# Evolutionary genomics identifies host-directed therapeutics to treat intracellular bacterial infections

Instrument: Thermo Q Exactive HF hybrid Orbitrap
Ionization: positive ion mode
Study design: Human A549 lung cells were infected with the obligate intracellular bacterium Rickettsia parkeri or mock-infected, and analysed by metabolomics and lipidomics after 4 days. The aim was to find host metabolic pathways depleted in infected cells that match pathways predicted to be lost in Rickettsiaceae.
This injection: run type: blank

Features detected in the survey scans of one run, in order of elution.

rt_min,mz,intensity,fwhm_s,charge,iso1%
9.62,196.1589,2.3e5,35,-,-
9.62,70.0652,1.9e5,38,-,-
9.62,89.0709,1.6e5,22,-,-
9.62,90.9766,1.2e5,5,-,-
9.63,91.0542,1.9e5,48,-,-
9.63,508.0026,9.6e4,9,-,-
9.63,405.7160,9.1e4,4,-,-
9.63,174.1033,8.5e4,10,-,-
9.64,93.0738,1.3e6,6,-,-
9.64,437.1335,1.2e5,3,-,-
9.64,95.0491,9.1e5,16,-,-
9.64,141.1134,1.0e5,19,-,-
9.65,144.0654,1.6e5,9,-,-
9.65,370.8389,1.1e5,12,-,-
9.66,132.1018,4.8e5,68,-,-
9.66,185.0764,3.4e5,15,-,-
9.66,332.9331,2.1e5,10,-,-
9.66,278.0634,1.9e5,4,-,-
9.66,224.1849,9.7e4,3,-,-
9.66,261.0366,1.7e5,4,-,-
9.66,283.0187,1.3e5,5,-,-
9.67,842.0334,1.5e5,4,-,-
9.68,261.9173,1.8e5,22,-,-
9.69,206.0551,1.2e5,8,-,-
9.69,119.0815,9.0e4,31,-,-
9.69,142.9480,3.0e5,23,-,-
9.69,212.0427,1.9e5,5,-,-
9.69,313.8884,1.7e5,8,-,-
9.69,768.1218,1.5e5,5,-,-
9.69,184.0580,1.2e5,11,-,-
9.69,231.1297,8.4e4,6,-,-
9.71,399.1442,2.1e5,4,-,-
9.72,93.0736,8.7e5,3,-,-
9.73,841.8655,9.8e4,5,-,-
9.74,93.0738,1.2e6,7,-,-
9.74,236.9566,4.0e5,10,-,-
9.74,160.9855,8.5e4,7,-,-
9.75,143.9589,1.7e5,10,-,-
9.76,74.0964,1.5e6,2,-,-
9.76,185.9830,9.8e4,7,-,-
9.76,184.9854,1.2e6,11,-,-
9.76,186.9809,4.9e5,10,-,-
9.76,139.9878,4.7e5,7,-,-
9.76,141.9833,2.0e5,5,-,-
9.76,238.9518,1.6e5,8,-,-
9.76,231.1024,8.9e4,6,-,-
9.76,145.9544,8.5e4,8,-,-
9.76,196.1544,8.4e4,6,-,-
9.77,214.0702,2.4e5,7,-,-
9.77,140.9959,2.1e5,13,-,-
9.78,105.0447,1.6e5,2,-,-
9.78,226.0121,9.4e4,11,-,-
9.80,841.7840,1.5e5,4,-,-
9.80,197.1674,9.6e4,15,-,-
9.81,93.0738,1.1e6,5,-,-
9.82,214.1118,1.7e5,12,-,-
9.82,140.9617,1.2e5,12,-,-
9.82,715.8589,9.9e4,3,2,73
9.83,77.0390,4.9e5,10,-,-
9.83,142.0038,1.7e5,23,-,-
9.84,231.1297,1.1e5,13,-,-
9.84,215.1049,9.2e4,4,-,-
9.84,213.0770,8.4e4,15,-,-
9.85,310.0085,7.2e5,4,-,-
9.85,116.0706,6.6e5,5,-,-
9.85,314.9639,2.4e5,3,-,-
9.85,181.9881,2.0e5,37,-,-
9.85,292.9819,1.8e5,4,-,-
9.85,176.9948,8.1e4,3,-,-
9.85,214.0668,1.7e5,2,-,-
9.86,74.0965,1.5e6,2,-,-
9.86,95.0491,1.0e6,11,-,-
9.86,214.1492,2.6e5,3,-,-
9.86,841.6146,1.0e5,3,-,-
9.86,231.1265,9.1e4,10,-,-
9.86,76.0393,9.0e4,8,-,-
9.87,61.0398,8.3e5,11,-,-
9.87,196.1777,2.3e5,7,-,-
9.87,88.0757,9.0e5,33,-,-
9.87,510.3228,1.2e5,7,-,-
9.87,196.1831,1.0e5,18,-,-
9.88,510.5237,1.4e5,4,-,-
9.88,298.1870,1.4e5,7,-,-
9.88,172.9563,1.0e5,15,-,-
9.89,841.9492,8.5e4,7,-,-
9.89,603.5708,8.4e4,4,-,-
9.89,232.1139,9.3e4,7,-,-
9.89,96.0525,8.4e4,14,-,-
9.90,505.3184,2.0e5,6,-,-
9.91,504.7168,3.7e5,4,-,-
9.91,196.1611,2.0e5,5,-,-
9.91,630.8946,1.4e5,5,-,-
9.91,630.6437,8.1e4,4,-,-
9.91,93.0738,1.1e6,3,-,-
9.91,504.9173,4.7e5,5,-,-
9.91,142.0038,1.6e5,6,-,-
9.91,631.1455,1.4e5,4,-,-
9.91,505.5188,1.1e5,4,-,-
9.92,505.1180,3.7e5,4,-,-
9.92,209.9456,9.3e4,10,-,-
9.93,193.9297,2.4e5,28,-,-
9.94,841.8667,2.5e5,3,-,-
9.94,340.0806,8.2e4,3,-,-
9.94,214.0799,8.6e5,8,-,-
9.94,842.0317,1.6e5,2,-,-
9.94,105.0447,1.0e5,4,-,-
9.94,233.1217,9.7e4,45,-,-
9.94,196.1547,8.5e4,5,-,-
9.95,214.0316,2.9e5,15,-,-
9.96,90.9766,1.5e5,2,-,-
9.96,214.1117,1.4e5,8,-,-
9.96,220.8910,8.9e4,18,-,-
9.97,74.0964,1.5e6,4,-,-
9.97,88.0757,9.1e5,23,-,-
9.98,114.0913,1.0e6,26,-,-
9.98,196.1800,2.1e5,47,-,-
9.98,137.9831,2.0e5,4,-,-
9.98,133.0277,6.4e5,3,-,-
9.98,497.8751,1.6e5,2,-,-
9.98,363.0149,1.4e5,2,-,-
9.98,423.9077,9.7e4,2,-,-
9.98,480.8584,9.6e4,3,-,-
9.98,196.2205,8.8e4,18,-,-
9.99,248.0214,3.3e5,2,-,-
9.99,230.9951,1.7e5,3,-,-
9.99,382.8811,1.6e5,3,-,-
9.99,252.9766,1.6e5,3,-,-
9.99,197.1676,9.6e4,8,-,-
10.00,308.9140,2.3e5,4,-,-
10.00,406.8907,1.3e5,4,-,-
10.00,298.0522,8.5e4,3,-,-
10.00,236.9476,8.7e4,5,-,-
10.01,142.0036,1.5e5,6,-,-
10.02,234.9470,4.1e5,6,-,-
10.02,187.0000,2.5e5,13,-,-
10.02,142.9384,2.1e5,6,-,-
10.02,389.8735,9.2e4,3,-,-
10.03,291.8970,1.1e5,8,-,-
10.04,95.0491,1.1e6,8,-,-
10.05,214.0291,2.1e5,11,-,-
10.05,640.0774,8.4e4,2,-,-
10.05,74.0964,1.4e6,3,-,-
10.05,328.0113,8.4e4,28,-,-
10.06,95.0491,1.1e6,2,-,-
10.06,223.0536,8.3e4,5,-,-
10.07,332.9332,8.9e4,12,-,-
10.08,90.9766,1.3e5,5,-,-
10.09,95.0491,1.1e6,1,-,-
10.09,234.9562,4.2e5,14,-,-
10.10,841.6200,1.7e5,2,3,100
10.10,142.9480,1.3e5,13,-,-
10.10,444.0312,8.1e4,40,-,-
10.11,427.0945,1.3e5,3,-,-
10.11,313.8883,9.1e4,13,-,-
10.12,74.0964,1.5e6,4,-,-
10.12,291.9065,1.8e5,9,-,-
10.12,779.5177,1.5e5,3,-,-
10.12,231.1214,1.3e5,4,-,-
10.12,261.9172,1.2e5,12,-,-
10.12,196.1831,8.1e4,3,-,-
10.12,428.0364,4.9e5,17,1,16
10.12,193.9297,2.1e5,15,-,-
10.12,243.0738,1.5e5,17,-,-
10.12,236.9566,1.0e5,10,-,-
10.12,450.0182,8.9e4,10,-,-
10.13,857.4684,1.1e5,6,-,-
10.13,209.9456,9.4e4,15,-,-
10.14,95.0491,1.2e6,4,-,-
10.14,214.0989,1.1e6,20,-,-
10.14,214.1477,3.0e5,8,-,-
10.14,142.0037,2.0e5,8,-,-
10.14,355.0734,9.9e4,3,-,-
10.14,214.9725,1.3e5,4,-,-
10.14,197.1673,9.6e4,7,-,-
10.15,841.5309,1.5e5,4,-,-
10.15,231.1024,1.1e5,5,-,-
10.16,129.1385,1.8e5,7,-,-
10.16,484.1164,1.0e5,3,-,-
10.16,845.8634,9.0e4,7,-,-
10.17,147.1684,2.2e5,9,-,-
10.17,654.0600,1.9e5,6,-,-
10.17,842.1183,1.4e5,4,-,-
10.17,196.1549,1.2e5,6,-,-
10.17,214.1153,8.4e4,5,-,-
10.17,613.1587,3.5e5,3,1,30
10.18,779.6094,9.0e4,3,-,-
10.18,328.9151,8.8e4,11,-,-
10.19,857.5694,9.0e4,3,-,-
10.20,151.0352,1.5e6,12,1,5
10.20,74.0964,1.4e6,5,-,-
10.20,207.9856,1.2e5,7,-,-
10.20,169.0457,1.1e5,8,-,-
10.21,152.0357,1.7e5,13,-,-
10.21,61.0398,9.5e5,22,-,-
10.21,203.0066,1.3e5,7,-,-
10.21,197.1674,9.2e4,5,-,-
10.21,857.3678,8.4e4,3,-,-
10.22,744.0817,1.4e5,5,-,-
10.23,110.0087,2.6e5,15,-,-
10.23,128.0192,2.5e5,17,-,-
10.24,93.0738,1.1e6,14,-,-
10.24,296.9652,9.6e4,6,-,-
10.24,249.1850,9.2e4,11,-,-
10.26,842.2009,1.6e5,7,-,-
10.26,842.0344,1.9e5,8,-,-
10.26,205.0855,9.1e4,41,-,-
10.27,405.0092,1.1e6,3,1,10
10.27,114.0913,9.8e5,5,-,-
10.27,581.0413,4.2e5,3,1,18
10.27,603.0245,4.0e5,4,1,21
10.27,634.9604,3.0e5,4,-,-
10.27,66.4507,1.4e5,3,-,-
10.28,119.0684,4.5e5,17,-,-
10.28,422.0356,2.2e5,3,-,-
10.28,142.0036,1.5e5,2,-,-
10.28,97.0284,1.1e5,3,-,-
10.28,74.0964,1.4e6,5,-,-
10.28,841.5330,8.8e4,5,-,-
10.29,197.1677,8.2e4,7,-,-
10.30,196.1539,1.0e5,5,-,-
10.31,841.6999,4.4e5,2,-,-
10.31,823.5935,1.4e5,11,3,80
10.31,231.1026,1.0e5,4,-,-
10.32,214.1390,8.5e4,9,-,-
10.33,95.0491,1.3e6,2,-,-
10.33,857.1707,8.6e4,5,-,-
10.33,88.0757,9.8e5,5,-,-
10.33,841.8678,2.2e5,7,-,-
10.33,842.1162,1.9e5,3,-,-
10.33,90.9766,1.1e5,12,-,-
10.33,142.9479,8.6e4,11,-,-
10.34,74.0964,1.5e6,4,-,-
10.34,841.9509,2.4e5,12,-,-
10.34,291.9065,1.3e5,8,-,-
10.35,77.0390,6.1e5,30,-,-
10.35,213.2116,1.6e5,5,-,-
10.36,214.0799,8.7e5,11,-,-
10.36,214.0667,1.8e5,4,-,-
10.36,823.2583,9.2e4,3,2,162
10.36,841.4492,8.7e4,5,-,-
10.36,842.2861,8.1e4,2,-,-
10.37,444.0312,1.2e5,12,-,-
10.37,640.0438,8.7e4,7,-,-
10.38,95.0492,1.4e6,2,-,-
10.38,142.0037,2.2e5,6,-,-
10.38,105.0447,1.8e5,25,-,-
10.38,231.1297,1.1e5,13,-,-
10.38,233.1218,1.0e5,16,-,-
10.38,846.3603,8.1e4,6,-,-
10.39,77.0390,5.7e5,2,-,-
10.39,841.6162,2.5e5,4,-,-
10.39,231.1212,2.0e5,3,-,-
10.40,220.8909,9.6e4,2,-,-
10.40,199.9750,8.2e4,11,-,-
10.41,231.1265,9.9e4,3,-,-
10.42,114.0913,9.9e5,10,-,-
10.42,828.0880,1.9e5,5,-,-
10.42,827.9195,1.2e5,4,-,-
10.42,261.9173,9.6e4,12,-,-
10.44,196.1789,1.9e5,11,-,-
10.44,341.0031,1.4e5,10,-,-
10.45,214.0332,3.1e5,14,-,-
10.45,185.9831,8.6e4,34,-,-
10.47,841.7838,2.7e5,9,-,-
10.47,842.0341,2.5e5,4,-,-
10.48,214.0356,1.8e5,4,-,-
10.48,214.1119,1.4e5,3,-,-
10.49,777.1085,1.6e5,2,-,-
10.49,197.1666,1.1e5,6,-,-
10.49,235.1535,9.2e4,39,-,-
10.50,208.0394,1.5e5,4,-,-
10.50,289.9268,9.3e4,12,-,-
10.51,196.1791,2.0e5,17,-,-
10.51,842.2011,1.7e5,4,-,-
10.51,214.9174,1.4e5,7,-,-
10.51,99.5311,1.2e5,8,-,-
10.51,425.0438,8.8e4,38,-,-
10.52,168.0160,2.1e5,15,-,-
10.52,296.9705,1.2e5,11,-,-
10.52,298.8772,9.2e4,19,-,-
10.52,129.9814,8.4e4,9,-,-
10.53,185.0231,3.0e5,15,-,-
10.53,273.9545,1.6e5,9,-,-
10.53,842.1202,1.4e5,3,-,-
10.53,841.5310,1.3e5,2,-,-
10.53,282.9049,9.1e4,12,-,-
10.53,844.9471,8.8e4,3,-,-
10.53,84.9597,9.5e5,6,-,-
10.53,255.9441,3.2e5,11,-,-
10.53,195.9682,1.1e5,5,-,-
10.54,214.0293,2.6e5,12,-,-
10.54,102.9703,8.5e4,14,-,-
10.55,95.0493,1.5e6,2,-,-
10.55,214.0580,9.9e4,3,-,-
10.55,218.9840,2.9e5,15,-,-
10.56,74.0964,1.4e6,3,-,-
10.56,84.9597,1.0e6,11,-,-
10.56,143.9967,7.6e5,18,-,-
10.56,214.1445,2.4e5,3,-,-
10.56,142.0037,1.9e5,10,-,-
10.56,251.1276,8.2e4,17,-,-
10.57,95.0491,1.5e6,2,-,-
10.57,152.9471,1.2e5,17,-,-
10.58,61.0398,1.0e6,18,-,-
10.58,214.1117,1.9e5,5,-,-
10.58,177.9576,1.7e5,17,-,-
10.58,271.9163,3.8e5,18,-,-
10.58,126.9896,1.5e5,15,-,-
10.58,249.1850,9.4e4,22,-,-
10.58,307.9151,8.5e4,12,-,-
10.59,74.0964,1.4e6,3,-,-
10.59,214.1476,3.5e5,16,-,-
10.59,841.6997,2.5e5,7,-,-
10.60,841.9506,2.5e5,6,-,-
10.60,339.0683,1.4e5,15,-,-
10.60,230.8899,8.7e4,12,-,-
10.61,777.2631,1.2e5,2,-,-
10.62,287.2215,1.0e5,12,-,-
10.62,154.9901,2.2e5,6,-,-
10.62,196.1799,1.9e5,12,-,-
10.62,841.5308,8.7e4,5,-,-
10.62,305.2512,8.3e4,4,-,-
10.63,214.1194,1.0e5,12,-,-
10.64,312.9427,2.2e5,5,-,-
10.64,841.6162,1.6e5,7,-,-
10.64,323.8876,1.0e5,14,-,-
10.64,129.9791,9.6e4,17,-,-
10.64,196.1832,8.5e4,3,-,-
10.64,197.1674,8.5e4,7,-,-
10.64,90.5258,1.3e5,4,-,-
10.64,97.9913,1.1e5,14,-,-
10.64,193.9733,1.0e5,21,-,-
10.64,99.5311,8.6e4,5,-,-
10.65,87.0441,9.0e4,20,-,-
10.66,196.1588,1.8e5,16,-,-
10.67,74.0964,1.3e6,5,-,-
10.67,60.0809,8.6e4,22,-,-
10.68,842.1164,2.2e5,2,-,-
10.68,97.9687,2.1e5,43,-,-
10.68,232.1142,1.2e5,5,-,-
10.68,98.5120,8.6e4,4,-,-
10.68,204.9182,8.1e4,11,-,-
10.69,142.0037,2.2e5,17,-,-
10.71,214.0292,2.5e5,5,-,-
10.71,841.7833,2.3e5,5,-,-
10.72,606.9194,3.6e5,45,1,19
10.73,74.0964,1.4e6,2,-,-
10.73,74.0600,5.9e5,50,-,-
10.73,90.9766,8.6e4,5,-,-
10.74,214.0668,1.8e5,8,-,-
10.74,214.0610,9.8e4,6,-,-
10.75,143.9590,8.6e4,40,-,-
10.76,214.1461,3.4e5,5,-,-
10.76,841.6142,1.3e5,6,-,-
10.76,214.1495,2.2e5,5,-,-
10.77,599.1648,3.4e5,3,2,48
10.77,623.9460,3.0e5,46,-,-
10.77,136.1049,9.9e4,26,-,-
10.78,214.0327,3.1e5,5,-,-
10.78,215.1049,1.2e5,6,-,-
10.78,197.1669,8.1e4,18,-,-
10.80,233.1217,1.3e5,35,-,-
10.80,857.3653,1.5e5,2,-,-
10.81,74.0964,1.4e6,6,-,-
10.81,61.0398,1.1e6,12,-,-
10.81,841.7836,2.1e5,9,-,-
10.81,857.5697,1.2e5,5,-,-
10.82,112.0756,8.2e4,6,-,-
10.82,88.0757,1.1e6,17,-,-
10.83,842.0329,2.2e5,6,-,-
10.84,60.0445,2.7e5,88,-,-
10.84,90.9766,9.1e4,7,-,-
10.85,214.0303,3.3e5,10,-,-
10.85,600.9183,9.5e4,20,-,-
10.86,196.1793,1.9e5,6,-,-
10.86,166.0862,8.4e4,29,-,-
10.87,142.0035,2.1e5,3,-,-
10.87,214.1086,3.7e5,2,-,-
10.87,231.1295,1.2e5,4,-,-
10.87,196.1550,9.3e4,5,-,-
10.88,841.6148,1.0e5,3,-,-
10.89,74.0964,1.4e6,5,-,-
10.89,779.7006,1.0e5,4,-,-
10.89,93.0737,8.4e5,5,-,-
10.89,215.1048,1.1e5,5,-,-
10.89,249.1849,8.4e4,12,-,-
10.90,842.1976,1.1e5,3,-,-
10.91,214.1492,2.7e5,5,-,-
10.91,76.0393,8.3e4,6,-,-
10.92,88.0756,1.2e6,4,-,-
10.92,214.0667,2.0e5,4,-,-
10.92,140.9616,8.3e4,23,-,-
10.93,842.0341,2.0e5,3,-,-
10.93,841.7774,1.4e5,3,-,-
10.93,214.1368,9.2e4,3,-,-
10.94,214.1461,3.3e5,12,-,-
10.94,196.1793,1.8e5,14,-,-
10.94,214.0399,9.5e4,4,-,-
10.95,77.0390,6.1e5,36,-,-
10.95,142.0037,2.1e5,15,-,-
